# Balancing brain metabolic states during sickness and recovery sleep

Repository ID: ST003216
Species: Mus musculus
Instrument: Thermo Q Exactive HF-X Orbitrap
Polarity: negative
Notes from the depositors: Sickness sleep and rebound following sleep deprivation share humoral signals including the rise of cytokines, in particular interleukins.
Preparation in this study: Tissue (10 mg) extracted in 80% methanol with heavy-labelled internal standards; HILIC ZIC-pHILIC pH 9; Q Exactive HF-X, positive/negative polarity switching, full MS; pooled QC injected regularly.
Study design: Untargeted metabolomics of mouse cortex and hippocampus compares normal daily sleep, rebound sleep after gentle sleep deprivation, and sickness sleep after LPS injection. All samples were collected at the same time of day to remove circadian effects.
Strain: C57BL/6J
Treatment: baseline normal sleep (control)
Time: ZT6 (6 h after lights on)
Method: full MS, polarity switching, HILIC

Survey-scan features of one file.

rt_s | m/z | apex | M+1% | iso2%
903 | 93.0012 | 9.3e5 | - | -
903 | 550.8427 | 2.6e5 | - | -
904 | 87.0450 | 3.4e6 | - | -
904 | 129.0920 | 2.5e6 | - | -
904 | 174.9520 | 1.4e6 | - | -
904 | 174.9386 | 9.7e5 | - | -
904 | 174.9763 | 8.7e5 | - | -
904 | 350.9078 | 4.7e5 | - | -
905 | 174.9435 | 3.5e5 | - | -
906 | 174.9374 | 1.1e6 | - | -
906 | 165.0191 | 3.4e5 | - | -
908 | 73.0294 | 2.1e6 | 4 | -
908 | 151.0399 | 8.4e5 | - | -
908 | 156.9495 | 3.3e5 | - | -
908 | 403.8317 | 2.7e5 | - | -
909 | 174.9622 | 5.6e5 | - | -
909 | 174.9358 | 3.2e5 | - | -
909 | 106.0409 | 2.3e5 | - | -
909 | 350.9368 | 1.8e5 | - | -
909 | 83.0250 | 1.8e5 | - | -
909 | 388.8765 | 1.7e5 | - | -
911 | 87.0450 | 3.1e6 | - | -
911 | 129.0919 | 2.4e6 | - | -
911 | 174.9736 | 4.6e5 | - | -
913 | 219.1753 | 3.3e6 | - | -
914 | 171.1390 | 1.8e6 | - | -
914 | 89.0243 | 1.0e6 | - | -
915 | 143.1076 | 3.2e6 | - | -
915 | 94.9902 | 2.6e6 | - | -
915 | 174.9523 | 1.2e6 | - | -
915 | 626.8398 | 2.7e5 | - | -
917 | 129.0920 | 2.5e6 | - | -
918 | 176.9606 | 2.0e6 | - | -
920 | 143.1076 | 3.5e6 | - | -
920 | 156.9498 | 3.3e5 | - | -
921 | 73.0294 | 1.8e6 | - | -
921 | 176.9358 | 5.0e5 | - | -
921 | 350.9763 | 1.9e5 | - | -
922 | 174.9379 | 9.8e5 | - | -
922 | 350.8689 | 2.3e5 | - | -
922 | 174.9695 | 2.3e5 | - | -
923 | 87.0450 | 3.3e6 | - | -
924 | 96.9695 | 1.3e6 | - | -
924 | 174.9154 | 1.5e5 | - | -
926 | 174.9520 | 1.1e6 | - | -
926 | 80.9650 | 1.8e5 | - | -
927 | 143.1076 | 3.2e6 | - | -
927 | 166.9936 | 1.1e6 | - | -
927 | 825.7693 | 1.4e5 | - | -
928 | 129.0920 | 2.5e6 | - | -
928 | 174.9522 | 1.2e6 | - | -
928 | 252.9339 | 3.8e5 | - | -
929 | 176.9606 | 1.8e6 | - | -
929 | 638.8132 | 1.3e5 | - | -
930 | 166.9936 | 1.0e6 | - | -
930 | 174.9751 | 9.4e5 | - | -
930 | 174.9400 | 3.1e5 | - | -
930 | 93.0188 | 2.3e5 | - | -
931 | 156.9427 | 7.3e5 | - | -
931 | 174.9362 | 4.1e5 | - | -
931 | 350.9088 | 3.7e5 | - | -
931 | 156.9618 | 3.2e5 | - | -
931 | 156.9422 | 3.2e5 | - | -
932 | 392.8767 | 1.4e6 | - | -
932 | 538.8572 | 1.4e5 | - | -
933 | 93.0012 | 9.5e5 | - | -
933 | 174.9986 | 1.9e5 | - | -
935 | 156.9603 | 1.9e5 | - | -
935 | 95.0137 | 1.3e5 | - | -
936 | 84.0090 | 1.9e6 | - | -
937 | 138.0195 | 3.8e6 | - | -
937 | 78.9590 | 3.6e6 | - | -
937 | 143.1076 | 3.3e6 | - | -
937 | 350.9091 | 3.6e5 | - | -
938 | 94.9902 | 2.9e6 | - | -
938 | 80.9650 | 1.9e5 | - | -
939 | 196.9385 | 1.8e6 | - | -
939 | 89.0243 | 1.1e6 | 6 | -
940 | 174.9494 | 3.9e5 | - | -
942 | 106.0410 | 4.3e5 | - | -
942 | 109.0406 | 3.9e5 | - | -
942 | 156.9498 | 3.0e5 | - | -
942 | 725.8133 | 2.1e5 | - | -
942 | 174.9990 | 1.6e5 | - | -
942 | 350.9370 | 1.4e5 | - | -
945 | 138.0196 | 3.6e6 | - | -
945 | 176.9607 | 1.7e6 | - | -
945 | 174.9524 | 1.2e6 | - | -
945 | 889.8051 | 2.9e5 | - | -
945 | 901.7778 | 2.4e5 | - | -
945 | 813.7961 | 2.2e5 | - | -
945 | 625.8579 | 2.1e5 | - | -
945 | 549.8483 | 1.8e5 | - | -
945 | 572.8123 | 1.8e5 | - | -
945 | 824.7870 | 1.6e5 | - | -
945 | 748.7765 | 1.6e5 | - | -
946 | 174.9746 | 8.7e5 | - | -
946 | 713.8405 | 3.9e5 | - | -
946 | 80.9651 | 1.8e5 | - | -
946 | 637.8306 | 1.7e5 | - | -
